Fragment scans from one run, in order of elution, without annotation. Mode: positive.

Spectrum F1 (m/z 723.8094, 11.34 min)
721.0206 999
723.8093 943
720.5187 746
721.5211 438
309.2855 203
227.2094 166
722.0314 148
720.8127 139
721.1429 116
525.3069 93
337.2831 89
669.1235 86
668.7961 72
310.2907 61

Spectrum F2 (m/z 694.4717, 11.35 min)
694.4741 999
311.3032 90
227.2065 82
283.2711 77
255.2373 62
309.2837 48
691.4692 26
692.1280 20
310.2908 18
691.7897 17
312.3087 14
256.2453 14
284.2787 13
89.0620 11

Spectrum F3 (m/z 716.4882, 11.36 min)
716.4874 999
714.8019 445
227.2078 262
311.3055 179
309.2889 94
339.3038 65
713.4999 63
713.1573 51
310.2983 36
283.2693 34
694.4579 33
183.1823 27
577.5402 26
712.8914 25

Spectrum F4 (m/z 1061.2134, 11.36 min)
1061.2124 999
227.2072 408
982.1638 95
981.6552 80
228.2123 77
1059.6948 63
309.2873 55
1059.2307 47
1058.6954 43
255.2393 41
199.1756 38
1030.1936 37
1058.2343 36
982.6569 33

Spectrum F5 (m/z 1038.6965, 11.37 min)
1038.6956 999
227.2063 512
960.1492 104
959.6539 86
228.2092 75
1036.7190 68
309.2867 67
960.6515 49
1036.2130 40
1008.1791 31
951.1516 29
255.2370 28
1007.6778 25
1008.6818 22

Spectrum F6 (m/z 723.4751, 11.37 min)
723.4750 999
720.5190 619
721.0225 411
309.2885 284
721.5214 205
227.2070 67
721.1428 66
720.8076 61
310.2870 59
721.8008 48
720.4413 44
569.3302 36
525.3032 35
669.1254 33

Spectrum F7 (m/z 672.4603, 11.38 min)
672.4601 999
283.2704 101
255.2384 70
311.3042 51
227.2071 33
669.1254 29
669.4651 29
284.2746 29
312.3078 24
670.7800 23
256.2436 22
669.6404 19
669.8032 16
668.7921 11

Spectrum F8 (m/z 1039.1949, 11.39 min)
1039.1970 999
227.2069 369
309.2868 74
959.6448 67
1037.6746 61
228.2102 60
1036.7209 57
960.1449 56
1008.1763 42
1036.2169 40
255.2385 40
1007.6765 38
960.6521 34
1037.1866 31

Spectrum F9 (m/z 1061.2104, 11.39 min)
1061.2096 999
227.2062 369
309.2864 96
982.1583 84
1029.6935 80
1030.1866 78
981.6602 75
1059.6943 74
228.2098 57
255.2385 50
199.1767 44
1030.6918 43
982.6660 40
985.6625 40

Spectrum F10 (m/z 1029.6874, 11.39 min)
1029.6899 999
309.2867 369
227.2059 149
1026.1891 115
310.2912 108
1026.6885 85
942.1378 75
1025.6838 63
1027.1968 59
133.0897 54
942.6387 47
1027.6974 46
994.6754 32
941.6244 31

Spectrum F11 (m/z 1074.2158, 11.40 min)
1074.2185 999
309.2867 482
994.6624 140
995.1713 136
986.6663 100
310.2907 91
986.1646 91
995.6678 72
1038.6980 70
227.2074 57
1039.1971 56
1039.6962 49
1071.7338 47
1072.2450 42

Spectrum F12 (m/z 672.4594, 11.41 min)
672.4601 999
227.2060 120
311.3033 110
669.4502 34
283.2706 33
670.7778 33
312.3076 31
669.1277 29
255.2409 16
85.1038 14
669.6444 12
228.2069 9

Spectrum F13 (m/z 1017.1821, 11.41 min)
1017.1827 999
227.2067 388
309.2883 87
228.2091 77
1015.6660 65
1014.7039 58
986.1656 55
938.1342 53
937.6323 50
255.2394 44
1015.2010 43
985.6637 41
199.1749 36
938.6304 31

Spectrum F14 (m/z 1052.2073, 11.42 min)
1052.2054 999
309.2875 369
310.2904 75
964.1508 55
973.1514 53
227.2071 53
972.6528 51
1017.1843 48
964.6505 47
1049.7285 46
1050.2233 36
1016.6804 36
973.6525 29
133.0891 28

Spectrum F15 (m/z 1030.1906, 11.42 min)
1030.1921 999
309.2874 396
310.2915 70
227.2053 65
995.1706 41
942.1387 38
1027.7074 35
942.6420 32
1027.2069 32
133.0900 30
994.6703 28
1026.7001 25
1028.2100 25
1026.1857 24

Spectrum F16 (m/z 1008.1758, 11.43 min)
1008.1772 999
309.2871 378
227.2074 109
310.2902 83
1004.6763 51
1004.1796 42
1005.1882 41
1005.6883 34
133.0892 31
972.6500 28
1006.1834 25
973.1576 22
920.6310 18
255.2398 16

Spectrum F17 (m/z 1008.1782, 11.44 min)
1008.1788 999
309.2878 345
227.2079 97
310.2909 82
1005.6979 35
1005.1982 32
1004.6805 30
1004.1698 26
1006.1928 23
920.1254 19
973.1563 19
133.0898 17
199.1766 16
972.6638 16

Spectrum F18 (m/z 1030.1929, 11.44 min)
1030.1914 999
309.2875 388
310.2918 93
1027.7137 50
227.2049 45
942.6390 39
1027.2070 39
994.6669 39
995.1677 36
951.1441 34
133.0892 29
1026.1840 24
942.1389 24
1028.2152 23

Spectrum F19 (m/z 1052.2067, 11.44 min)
1052.2053 999
309.2868 347
310.2913 81
973.1583 75
964.6529 68
972.6562 67
964.1513 65
1017.1793 36
1049.7313 35
973.6562 33
1049.2185 30
1050.2311 28
965.1579 28
1017.6895 28

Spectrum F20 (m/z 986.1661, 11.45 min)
986.1642 999
309.2870 313
227.2057 81
310.2922 68
982.1581 40
983.6827 36
982.6633 35
983.1678 31
984.1932 21
177.1167 20
133.0895 16
228.2074 15
950.6399 14
951.1429 13

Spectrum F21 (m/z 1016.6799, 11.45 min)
1016.6805 999
227.2065 365
986.1652 133
309.2877 115
985.6621 103
986.6660 73
228.2101 69
1014.6912 51
1014.2007 37
255.2377 36
199.1753 34
987.1695 33
310.2913 29
283.2704 27

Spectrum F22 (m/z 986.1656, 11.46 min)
986.1652 999
309.2874 293
227.2072 75
310.2915 71
983.6845 31
982.6647 27
133.0892 23
982.1623 22
950.6423 18
951.1514 17
984.1879 17
983.1769 16
265.2607 13
525.3024 11

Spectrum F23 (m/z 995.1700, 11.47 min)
995.1707 999
227.2072 350
309.2867 108
964.1496 106
963.6465 100
993.6525 73
228.2106 61
964.6534 53
992.6919 45
199.1745 43
992.1952 30
255.2388 30
915.6231 29
965.1565 27

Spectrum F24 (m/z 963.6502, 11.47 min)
963.6493 999
309.2876 341
960.1588 129
960.6727 97
961.1702 74
959.6563 68
310.2908 68
227.2063 66
961.6790 58
133.0898 20
265.2579 14
929.1278 13
177.1162 13
525.3024 10

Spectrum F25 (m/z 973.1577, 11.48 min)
973.1563 999
227.2064 316
309.2876 105
942.1364 79
971.6362 72
941.6359 65
942.6392 48
228.2100 46
970.6770 41
970.1771 30
971.1799 28
255.2408 27
199.1742 27
893.6033 26

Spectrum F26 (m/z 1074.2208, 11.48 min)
1074.2207 999
309.2874 397
986.6691 218
986.1624 214
994.6689 154
995.1717 143
987.1714 108
310.2904 101
995.6702 82
985.6599 70
1007.6802 60
1008.1854 50
987.6705 43
1008.6788 42

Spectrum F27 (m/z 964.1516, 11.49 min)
964.1516 999
309.2878 280
310.2905 75
227.2071 70
960.6694 61
961.1813 54
960.1627 50
961.6783 42
962.1813 21
133.0896 21
928.6268 12
177.1179 10
265.2602 10
255.2398 9

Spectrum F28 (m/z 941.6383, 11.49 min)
941.6362 999
309.2872 325
310.2912 71
227.2070 64
938.1337 54
938.6377 39
937.6363 32
939.1482 31
939.6552 19
133.0899 15
89.0619 15
481.2718 15
265.2582 14
177.1163 12

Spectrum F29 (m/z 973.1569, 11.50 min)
973.1567 999
227.2070 335
942.1365 112
941.6378 111
309.2866 109
971.6368 85
970.6746 49
942.6407 49
228.2106 48
255.2388 44
943.1387 33
199.1738 32
970.1769 24
894.1141 22

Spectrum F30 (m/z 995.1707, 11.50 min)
995.1701 999
227.2065 314
964.1492 229
963.6468 189
309.2871 138
964.6540 102
993.6505 97
228.2106 62
255.2383 46
992.6936 41
992.1863 36
965.1454 35
310.2904 30
915.6223 27

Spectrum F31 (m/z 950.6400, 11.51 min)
950.6422 999
227.2067 366
309.2875 109
920.1247 85
919.6209 82
228.2102 55
920.6235 40
948.1636 40
310.2900 37
782.5886 36
255.2400 36
948.6612 32
199.1746 24
872.0886 23

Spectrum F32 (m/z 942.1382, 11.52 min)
942.1364 999
309.2871 294
227.2063 75
310.2909 63
939.6544 19
133.0891 18
939.1555 16
938.1245 15
311.2939 14
938.6323 13
228.2109 12
265.2594 11
177.1160 10
907.1163 10

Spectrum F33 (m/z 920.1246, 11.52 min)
920.1226 999
309.2871 271
227.2066 64
310.2911 63
916.6255 34
916.1184 25
917.1345 19
917.6458 19
133.0911 17
917.6180 17
265.2589 11
481.2764 11
782.5955 10
177.1174 8

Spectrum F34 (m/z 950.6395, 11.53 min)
950.6393 999
227.2059 306
920.1234 111
919.6234 111
309.2873 86
228.2107 65
920.6227 55
255.2390 38
948.1622 34
948.6628 32
199.1765 28
782.5876 28
871.5909 20
310.2934 19

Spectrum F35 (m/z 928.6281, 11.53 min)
928.6255 999
227.2068 334
309.2869 86
897.6090 85
898.1130 67
228.2103 47
898.6099 38
926.6567 35
926.1495 30
310.2883 22
255.2387 22
849.5779 18
283.2710 18
199.1746 18

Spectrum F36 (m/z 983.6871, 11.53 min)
309.2865 999
897.6072 362
898.1091 329
898.6096 250
310.2918 203
951.1418 171
950.6411 139
951.6401 109
981.6514 101
981.1365 96
983.6853 91
899.1108 89
980.6361 88
919.6170 82

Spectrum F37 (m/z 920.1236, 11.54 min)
920.1232 999
309.2870 267
227.2069 62
310.2902 58
917.6447 19
265.2598 17
916.6251 17
917.1295 14
916.1221 13
133.0893 12
481.2720 11
311.2913 10
349.1899 8
228.2128 8

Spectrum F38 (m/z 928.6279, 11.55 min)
928.6267 999
227.2065 335
898.1103 100
897.6083 86
309.2874 81
228.2089 52
898.6112 47
255.2377 32
926.6531 27
926.1454 25
199.1774 23
899.1118 21
184.0758 19
310.2924 18

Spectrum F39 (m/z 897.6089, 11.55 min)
897.6078 999
309.2876 273
310.2902 71
227.2074 36
894.1060 35
893.6061 24
894.6043 23
895.1169 16
265.2597 15
133.0889 11
895.6210 10
247.2508 10
121.1040 9
89.0637 8

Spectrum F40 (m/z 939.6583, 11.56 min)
309.2874 999
310.2918 220
907.1165 108
854.0820 108
853.5778 103
937.6241 94
937.1155 88
227.2060 85
906.6105 82
854.5817 67
938.1247 63
907.6160 58
936.6141 57
875.5897 51

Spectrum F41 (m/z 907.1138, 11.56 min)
907.1153 999
227.2067 267
876.0986 103
875.5920 97
309.2879 81
905.5973 64
876.6042 47
228.2099 43
904.6309 23
255.2367 21
310.2906 21
904.1343 18
827.5547 18
905.1052 17

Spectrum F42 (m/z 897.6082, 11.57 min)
897.6083 999
309.2872 260
310.2900 58
227.2071 54
894.1037 22
265.2618 18
895.1215 14
133.0902 12
893.6092 11
894.6031 10
895.6165 10
481.2749 8
311.2946 8
862.5739 8

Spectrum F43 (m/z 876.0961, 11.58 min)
876.0973 999
309.2888 239
310.2899 47
227.2065 40
872.5960 32
873.5994 28
873.0964 25
265.2577 16
874.5707 12
525.2963 11
481.3670 11
872.0945 10
808.6125 9
247.2502 9

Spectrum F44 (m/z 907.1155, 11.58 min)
907.1165 999
227.2067 262
876.0966 96
875.5972 91
309.2885 73
905.5979 56
876.6014 50
228.2107 36
255.2396 35
904.6356 28
904.1345 24
199.1735 23
905.1317 19
827.5707 16

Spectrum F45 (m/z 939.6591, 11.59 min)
309.2876 999
854.0838 295
853.5816 260
907.1165 243
310.2907 238
906.6136 207
854.5822 191
937.1169 140
907.6176 137
936.6169 101
937.6211 97
227.2069 90
938.1125 71
876.0929 69

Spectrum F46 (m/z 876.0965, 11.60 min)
876.0955 999
309.2867 247
310.2907 60
227.2066 58
265.2603 20
872.6033 19
873.6040 14
228.2091 14
873.1026 13
874.1193 13
305.9859 12
481.3590 9
311.2964 9
393.2229 8

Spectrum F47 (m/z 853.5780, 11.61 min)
853.5809 999
309.2876 250
310.2905 56
850.0773 53
782.5873 49
783.5919 37
797.1895 37
227.2053 28
850.5789 27
146.9857 23
797.5252 21
723.5125 18
797.8627 15
849.5739 15

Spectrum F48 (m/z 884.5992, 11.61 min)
884.5988 999
227.2068 297
853.5787 90
854.0844 86
228.2099 53
309.2863 51
854.5805 48
305.9859 34
882.6309 30
199.1727 29
255.2367 26
882.1213 22
855.0776 19
310.2908 19

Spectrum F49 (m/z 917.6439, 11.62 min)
309.2867 999
832.0674 302
885.1016 269
831.5666 262
310.2897 242
884.5990 215
915.0976 174
885.6013 166
914.6027 154
832.5699 137
915.6037 123
227.2063 114
833.0772 102
916.1042 91

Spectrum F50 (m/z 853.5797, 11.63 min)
853.5792 999
309.2867 282
310.2916 59
227.2082 59
782.5888 57
783.5908 34
797.1825 30
850.0829 28
796.8586 22
265.2610 21
599.5181 21
797.5202 21
723.5129 18
146.9859 18

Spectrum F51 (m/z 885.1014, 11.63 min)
885.0985 999
227.2064 266
853.5781 81
854.0811 80
854.5822 46
883.5769 39
228.2098 36
309.2858 35
255.2391 30
305.9879 29
882.6117 26
882.5292 21
199.1743 18
826.8818 15

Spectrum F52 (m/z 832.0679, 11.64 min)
832.0671 999
309.2881 248
310.2890 48
828.5626 26
265.2565 26
829.0652 23
829.5453 21
227.2077 19
184.0768 19
782.1830 17
811.8870 16
828.0834 16
830.5477 16
749.5381 14

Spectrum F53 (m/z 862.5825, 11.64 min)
862.5838 999
227.2065 258
831.5670 70
832.0679 60
228.2098 44
309.2865 36
255.2402 30
811.8685 22
832.5745 22
812.1986 21
833.0662 21
860.1013 18
860.5631 18
183.1789 17

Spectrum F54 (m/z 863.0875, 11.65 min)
863.0865 999
227.2067 293
831.5647 73
832.0629 68
228.2079 47
309.2863 46
861.5718 37
811.8664 27
832.5722 26
255.2406 21
860.6063 19
199.1753 15
811.5305 15
812.1955 12

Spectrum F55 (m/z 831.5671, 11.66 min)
831.5657 999
309.2874 198
227.2068 52
310.2913 41
828.0577 32
265.2639 22
782.1767 21
782.5156 21
829.5526 20
749.5442 19
828.5742 18
829.0742 16
782.8405 15
827.5551 14

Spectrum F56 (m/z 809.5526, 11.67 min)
809.5514 999
309.2870 248
146.9858 120
625.5349 78
806.0459 64
753.4928 55
752.8169 53
310.2915 53
749.5252 53
753.1624 44
806.5547 42
750.5361 39
184.0794 29
805.5305 24

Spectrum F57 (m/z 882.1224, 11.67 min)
227.2062 999
853.5795 208
228.2119 180
255.2394 178
854.0814 154
305.9858 135
199.1733 128
854.5922 97
826.8762 83
283.2726 83
183.1772 76
309.2851 75
171.1439 67
879.5739 57

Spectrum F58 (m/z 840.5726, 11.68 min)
840.5698 999
227.2069 233
809.5502 76
309.2873 56
810.0585 52
782.8448 48
782.5123 41
782.5901 37
782.1760 34
228.2103 33
783.5825 29
783.1851 27
810.5555 27
255.2367 26

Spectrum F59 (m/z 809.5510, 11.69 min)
809.5530 999
309.2863 264
146.9869 101
749.5287 64
184.0785 58
310.2929 55
753.1515 54
625.5298 50
727.5256 45
752.8276 45
626.5427 36
750.5380 31
807.5281 31
806.0500 29

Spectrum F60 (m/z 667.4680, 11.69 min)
667.4649 999
283.2704 295
311.3019 177
309.2890 68
284.2738 49
312.3078 49
651.4507 31
651.7840 30
447.3041 29
409.2742 27
664.4550 27
438.2952 27
380.2565 26
649.4226 26

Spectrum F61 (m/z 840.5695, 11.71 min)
840.5699 999
227.2066 263
809.5530 48
184.0785 41
782.5170 40
838.5740 37
782.5906 36
810.0502 35
255.2389 31
782.8411 28
782.1756 27
228.2098 24
183.1786 23
810.5487 23

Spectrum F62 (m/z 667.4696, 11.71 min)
667.4669 999
283.2709 202
311.3036 189
309.2886 51
409.2765 46
651.7814 44
284.2775 42
447.3054 40
312.3050 36
651.4543 32
652.1177 31
438.2975 30
533.3472 27
621.4271 23

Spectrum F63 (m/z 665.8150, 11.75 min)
311.3014 999
283.2704 856
309.2858 329
662.4938 213
438.2999 199
662.9913 168
651.7941 134
554.3818 126
664.1188 124
663.4545 118
284.2741 113
447.2997 111
135.0089 109
661.9877 108

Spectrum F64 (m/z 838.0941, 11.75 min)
227.2061 999
783.5176 260
782.5161 222
228.2119 220
782.1823 201
309.2867 164
199.1749 159
783.1849 157
782.8448 152
184.0798 149
809.5480 145
782.5901 126
255.2414 116
835.5278 115

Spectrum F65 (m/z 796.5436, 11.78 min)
796.5414 999
184.0796 262
227.2076 169
794.2156 95
794.5499 95
309.2869 70
734.5270 44
794.8881 41
146.9874 38
793.5095 38
766.0303 36
765.5226 35
738.8238 27
255.2384 26

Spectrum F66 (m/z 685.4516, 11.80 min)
685.4531 999
683.4937 33
609.4188 9
665.4852 7
682.8201 6
553.3484 5

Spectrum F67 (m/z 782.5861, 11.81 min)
146.9851 999
782.5844 857
599.5189 475
723.5112 443
184.0779 439
780.5702 355
724.5142 270
597.4996 214
779.0621 205
577.5330 196
600.5197 192
721.4933 188
779.5593 137
124.0869 113

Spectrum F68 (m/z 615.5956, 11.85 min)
615.5960 999
135.0061 20

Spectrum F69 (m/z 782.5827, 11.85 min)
782.5852 999
146.9846 939
184.0777 557
723.5101 549
599.5180 529
780.5666 446
577.5341 325
779.0566 286
779.5500 251
600.5201 244
597.4993 231
721.4989 211
724.5143 176
578.5356 159

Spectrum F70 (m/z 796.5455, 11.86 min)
796.5444 999
309.2846 383
184.0786 358
794.5544 255
227.2049 131
794.2241 106
793.5142 102
794.8939 97
739.1600 86
794.6328 83
753.5151 52
310.2987 51
739.8300 48
739.4738 45

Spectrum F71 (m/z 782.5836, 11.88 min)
782.5860 999
146.9859 978
723.5095 638
599.5164 465
184.0767 459
780.5668 397
724.5168 340
577.5311 322
779.0416 305
779.5536 296
721.4949 274
597.4975 227
600.5175 173
780.0385 158

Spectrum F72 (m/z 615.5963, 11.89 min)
615.5934 999
135.0069 19
132.9892 16

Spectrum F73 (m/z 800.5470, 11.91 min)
797.0450 999
797.5339 971
309.2843 672
797.1846 505
798.5662 426
797.8507 307
798.0474 237
310.2866 180
798.1932 177
796.8558 156
309.2476 143
796.5437 143
734.5435 107
739.4938 101

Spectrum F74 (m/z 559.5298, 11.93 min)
559.5299 999
135.0091 12

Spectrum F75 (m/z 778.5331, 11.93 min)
778.5309 999
146.9841 404
309.2864 333
723.5093 242
599.5126 144
597.4957 137
721.4934 122
577.5290 104
310.2884 87
775.0309 80
575.5156 78
724.5021 69
600.5189 54
598.5049 50

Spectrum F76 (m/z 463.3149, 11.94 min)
463.3132 999
242.2918 169
158.9675 56
214.2562 55

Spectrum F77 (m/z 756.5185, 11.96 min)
184.0773 999
756.5189 779
309.2850 247
310.2893 56
185.0789 38
753.4957 20
754.5447 16
363.3002 15
754.1661 13
753.8200 13
125.0044 12
86.0993 11
754.0304 10

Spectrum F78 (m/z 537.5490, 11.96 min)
282.2859 999
299.3125 239
283.2894 202
281.3016 175
300.3157 59
537.5516 42
284.2927 25
310.3152 24
282.2174 18
135.0046 15
254.2552 13
203.0572 12
426.8071 10

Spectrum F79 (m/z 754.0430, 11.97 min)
184.0774 999
309.2855 960
310.2880 217
750.5303 159
750.8596 156
752.5181 155
751.5059 129
363.2952 88
751.1912 61
751.8528 59
754.0402 47
146.9845 47
185.0819 35
751.6573 33

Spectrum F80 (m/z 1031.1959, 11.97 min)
1031.1938 999
227.2048 210
255.2369 118
228.2109 36
1029.6774 35
256.2448 24
1028.7201 24
1029.2343 23
199.1714 23
133.0870 21
1029.1766 20
1028.2139 19
283.2695 18
943.1426 17

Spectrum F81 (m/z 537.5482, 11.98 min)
282.2854 999
283.2895 188
299.3114 155
281.3022 143
300.3151 32
537.5481 27
254.2562 15
310.3138 14
284.2946 14
135.0093 11

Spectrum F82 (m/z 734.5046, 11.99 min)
734.5031 999
309.2859 258
310.2885 50
184.0760 20
265.2562 10
731.4884 10
732.5107 8

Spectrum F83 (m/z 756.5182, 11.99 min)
184.0769 999
756.5192 208
309.2852 57
185.0808 23
363.3032 18
125.0032 17
753.0097 16
753.5107 14
753.8262 12
753.1514 11
310.2919 10
146.9864 10

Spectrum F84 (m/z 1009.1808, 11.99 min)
1009.1805 999
227.2055 269
255.2373 107
1006.2050 36
256.2435 35
1007.2032 26
228.2076 24
1006.7081 24
1006.6667 16
942.6412 15
283.2681 14
1007.6249 13
309.2793 11

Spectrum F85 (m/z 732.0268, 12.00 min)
309.2856 999
310.2883 228
184.0757 142
730.5087 81
265.2598 46
728.4939 41
732.0211 32
710.1242 29
309.2205 25
133.0885 23
135.0041 23

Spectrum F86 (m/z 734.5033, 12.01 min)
734.5029 999
309.2853 244
310.2875 67
184.0769 57
731.4675 15
311.2862 11
732.5243 8

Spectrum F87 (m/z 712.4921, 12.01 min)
712.4895 999
309.2853 182
310.2898 56
709.4628 38
709.8011 27
686.8184 20
687.1555 19
710.4923 19
265.2632 16
710.1428 15
708.8595 12

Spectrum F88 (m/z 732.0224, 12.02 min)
309.2847 999
310.2868 193
184.0775 186
730.4982 130
311.2884 62
730.0194 54
135.0080 51
729.5057 50

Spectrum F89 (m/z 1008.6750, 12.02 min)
1008.6752 999
227.2056 310
255.2381 139
1006.1992 37
228.2104 29
783.5821 27
1006.6917 27
199.1708 22
921.6304 21
929.6304 20
283.2657 19
1006.6363 19
921.1245 17
1005.6892 15

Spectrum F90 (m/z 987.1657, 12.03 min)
987.1640 999
227.2051 209
255.2371 130
984.6832 50
984.1866 36
228.2089 31
985.1763 26
908.1111 17
309.2888 17
283.2669 16
780.5652 14
782.5822 13
920.6087 11
985.6356 11

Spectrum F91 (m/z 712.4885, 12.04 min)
712.4883 999
309.2844 210
310.2876 55
709.8082 16
687.1517 13
687.4818 9
710.1342 8
710.4857 8
265.2570 8
709.4652 8
311.2943 7
135.0059 7
309.2176 6

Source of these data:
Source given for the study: food metagenome
Acquired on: maXis
Treatment: cooked
Extract: ethanol
Material: pork product
Method: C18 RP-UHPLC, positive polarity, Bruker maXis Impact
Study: GFOP - Food - Plate5 meat
Keywords: Global FoodOmics, food, metabolome, meat, raw, microbiome
Accession: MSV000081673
